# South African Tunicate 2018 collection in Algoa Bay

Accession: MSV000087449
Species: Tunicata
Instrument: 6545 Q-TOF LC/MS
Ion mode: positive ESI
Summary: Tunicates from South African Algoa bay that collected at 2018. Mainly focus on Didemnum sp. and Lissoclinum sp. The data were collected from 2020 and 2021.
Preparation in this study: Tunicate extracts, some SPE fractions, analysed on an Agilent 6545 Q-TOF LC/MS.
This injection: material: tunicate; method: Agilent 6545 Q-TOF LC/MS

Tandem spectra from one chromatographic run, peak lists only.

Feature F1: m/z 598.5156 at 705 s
57.0688 79
71.0841 100
71.1100 5
262.1413 67

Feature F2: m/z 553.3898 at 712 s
129.1033 15
236.1378 13
263.1978 3
313.1793 43
314.1820 18
315.1773 16
536.5428 8
538.3243 3
553.3911 100

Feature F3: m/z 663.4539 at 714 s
57.0699 23
327.0753 22
383.1387 26
384.1408 9
439.2015 66
440.2083 24
495.2654 100
496.2703 38
497.2735 7
551.3259 27

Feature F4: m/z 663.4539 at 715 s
57.0699 15
327.0789 6
383.1402 18
439.2032 51
440.2069 17
495.2654 100
496.2686 42
497.2746 10
551.3286 9
552.3309 7

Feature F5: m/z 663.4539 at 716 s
57.0698 16
327.0769 12
383.1403 18
439.2029 58
440.2054 22
495.2660 100
496.2688 47
497.2702 9
551.3279 18
552.3303 8

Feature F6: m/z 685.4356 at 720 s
57.0332 82
81.0692 48
95.0851 34
97.1009 99
201.1651 100
281.2421 88
685.4269 75

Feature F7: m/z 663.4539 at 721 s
57.0703 19
327.0776 7
383.1394 20
439.2029 59
440.2065 19
495.2655 100
496.2692 47
497.2705 10
551.3288 14
552.3309 6

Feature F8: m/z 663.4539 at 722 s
57.0700 10
327.0782 10
383.1384 32
439.2030 64
440.2068 12
495.2663 100
496.2679 45
497.2726 8
551.3275 24
552.3341 8

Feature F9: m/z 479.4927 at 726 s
81.0705 7
240.2707 18
268.3018 6
268.8048 3
438.2655 3
479.4897 100

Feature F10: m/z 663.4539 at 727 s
57.0695 32
327.0736 27
383.1394 12
439.1999 16
440.2007 25
495.2640 100
496.2668 39
497.2686 14
551.3271 28
552.3284 11

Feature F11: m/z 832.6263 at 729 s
83.0845 1
113.9287 2
185.0403 1
203.0476 2
281.0495 3
283.0451 1
355.0717 3
681.5031 1
829.7065 2
832.6279 100

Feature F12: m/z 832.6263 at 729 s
73.0466 9
89.0600 11
112.0147 9
185.0399 21
203.0502 10
314.1205 12
404.3521 52
405.3510 11
636.4398 12
832.6257 100

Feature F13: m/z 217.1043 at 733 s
149.1058 100
164.1168 99
164.1615 4

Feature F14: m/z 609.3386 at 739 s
55.0536 23
203.0916 5
283.2604 36
310.2828 33
327.2725 6
609.3436 100

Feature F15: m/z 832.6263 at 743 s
113.0972 14
133.0836 15
240.0592 4
345.2298 6
426.1330 4
535.3248 7
647.4435 7
677.4532 4
705.3653 3
832.6246 100

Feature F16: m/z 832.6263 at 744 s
199.2424 2
649.4568 1
690.5075 11
832.6248 100

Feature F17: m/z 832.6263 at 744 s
126.0268 9
143.1032 7
147.8770 8
301.1890 2
343.0380 3
364.2368 3
505.3445 11
634.4304 2
677.4603 2
832.6235 100

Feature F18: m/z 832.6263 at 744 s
126.0261 13
185.0412 79
404.3497 35
474.3824 31
476.2917 17
496.3049 7
636.4690 5
670.5697 19
786.4139 25
832.6199 100

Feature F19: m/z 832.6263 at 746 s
356.2444 3
424.2036 7
678.4573 3
693.4756 3
696.3349 3
699.4635 5
789.5847 5
797.5760 3
816.6022 3
832.6240 100

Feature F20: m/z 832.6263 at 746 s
71.0865 10
95.0845 13
151.1105 3
156.0368 6
181.1233 4
299.2349 7
354.2582 4
426.4470 4
751.5997 4
832.6260 100

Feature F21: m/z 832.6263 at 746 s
67.0524 26
69.0687 45
185.0421 23
404.3474 50
405.3503 15
480.3049 12
492.3571 18
814.6348 5
815.6327 4
832.6280 100

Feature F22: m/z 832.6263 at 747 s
547.4504 6
630.9666 3
647.4570 3
787.6039 9
815.6027 7
832.6251 100

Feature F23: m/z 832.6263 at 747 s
84.0171 21
95.0094 46
309.1198 9
404.3510 60
405.3643 11
456.3714 42
494.3018 7
653.4332 31
671.5798 9
832.6328 100

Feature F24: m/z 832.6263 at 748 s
553.2985 3
564.3651 1
631.0888 2
633.4393 2
743.5428 1
762.5570 1
783.6295 2
832.6260 100

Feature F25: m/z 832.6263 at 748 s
276.1180 7
339.2193 4
355.0663 5
494.3178 7
532.3998 5
589.4404 9
593.4030 7
661.3077 9
766.5865 5
832.6270 100

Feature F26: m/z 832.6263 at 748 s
82.0384 39
83.0094 21
112.0111 23
113.0214 25
259.1622 37
404.3444 29
405.3571 21
496.3052 28
637.4457 28
832.6219 100

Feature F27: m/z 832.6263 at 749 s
97.1001 16
295.2278 10
564.1570 5
612.2847 5
633.4131 2
832.6243 100

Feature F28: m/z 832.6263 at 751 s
112.0109 3
313.2483 6
520.7444 3
816.5981 10
832.6255 100

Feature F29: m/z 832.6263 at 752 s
59.0495 37
159.1153 24
255.2321 21
266.9962 23
286.1156 12
320.2150 10
355.0678 17
637.4585 11
796.5424 8
832.6241 100

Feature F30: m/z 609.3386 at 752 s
84.0806 4
84.1061 1
283.2602 3
297.2782 5
373.1957 6
553.3190 5
609.3370 100

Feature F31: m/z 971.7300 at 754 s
200.1001 5
276.1201 15
643.4406 1
787.5817 7
858.5395 2
863.1364 1
971.7272 100

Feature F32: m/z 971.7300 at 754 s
177.0867 5
274.8548 4
657.4963 8
727.6850 5
753.5818 8
787.5561 17
812.4302 3
814.6108 3
858.6124 4
971.7266 100

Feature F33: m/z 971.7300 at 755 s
196.1010 2
540.4904 2
789.5724 1
792.5923 2
815.6202 4
859.6395 3
926.7955 5
971.7283 100

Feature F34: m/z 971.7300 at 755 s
171.1167 6
293.1352 3
392.2768 3
496.0265 2
689.4733 7
745.5446 7
787.5667 8
838.5176 2
917.8946 4
971.7274 100

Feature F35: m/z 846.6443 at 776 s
222.0830 2
475.0016 3
800.8044 3
832.5812 2
846.6402 100

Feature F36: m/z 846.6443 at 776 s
165.0534 5
221.0853 6
494.3096 2
548.4709 1
555.5648 2
720.6300 4
815.8113 4
817.5690 2
846.6423 100

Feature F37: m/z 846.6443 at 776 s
71.0838 27
81.0693 31
84.0173 43
96.0166 34
112.0149 44
341.0201 33
404.3536 33
418.3684 25
420.3362 29
846.6436 100

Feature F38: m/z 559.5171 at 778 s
138.5956 1
559.5165 100

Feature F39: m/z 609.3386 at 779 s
609.3404 100
609.4876 1

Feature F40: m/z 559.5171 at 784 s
338.9498 4
559.5184 100

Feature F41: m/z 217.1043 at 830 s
91.0517 100
115.0551 69
115.0665 15
115.0881 4

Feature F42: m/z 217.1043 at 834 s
91.0527 38
150.1124 14
217.1034 100

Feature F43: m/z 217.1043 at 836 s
87.0431 42
93.0572 11
98.0595 19
110.0943 22
135.0674 14
150.1257 16
173.0871 15
177.0994 37
186.0863 14
217.1027 100

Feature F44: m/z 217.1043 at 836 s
69.0470 75
91.0573 34
104.0483 58
109.0887 34
122.0931 100
184.1138 45

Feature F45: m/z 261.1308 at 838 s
83.0251 22
91.0544 37
94.0661 100
94.0935 5
103.0519 54
143.0844 60

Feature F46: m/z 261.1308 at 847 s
58.0646 75
67.0556 100
67.0852 3
95.0708 53
115.0518 61
130.0623 14
148.1102 60
183.0231 41
218.0685 60
220.0980 24

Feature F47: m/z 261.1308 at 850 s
67.0570 100
79.0548 59
91.0518 11
96.0563 60
120.0686 73
122.0720 42
123.0879 48
167.0796 32
174.0894 43
234.1026 21

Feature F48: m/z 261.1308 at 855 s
54.0367 50
82.0634 100
92.0484 81
92.0587 63
95.0634 32
148.0843 38

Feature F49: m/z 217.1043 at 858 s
67.0413 30
91.0323 100
91.0489 19
96.0723 5
106.0659 60
108.0777 19
115.0532 55
116.0606 55
121.0732 32
134.0589 53

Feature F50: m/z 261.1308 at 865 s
54.0333 31
58.0710 3
67.0411 13
110.0774 56
120.0545 100
130.0701 17
131.9082 77
133.0736 17
180.0819 10

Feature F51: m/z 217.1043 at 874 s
56.0478 100
80.0485 86
91.0543 14
103.9036 60
104.0474 83
133.0685 24

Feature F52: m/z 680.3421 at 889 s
89.0595 3
102.0911 11
270.2788 100
271.2811 16
315.3339 6
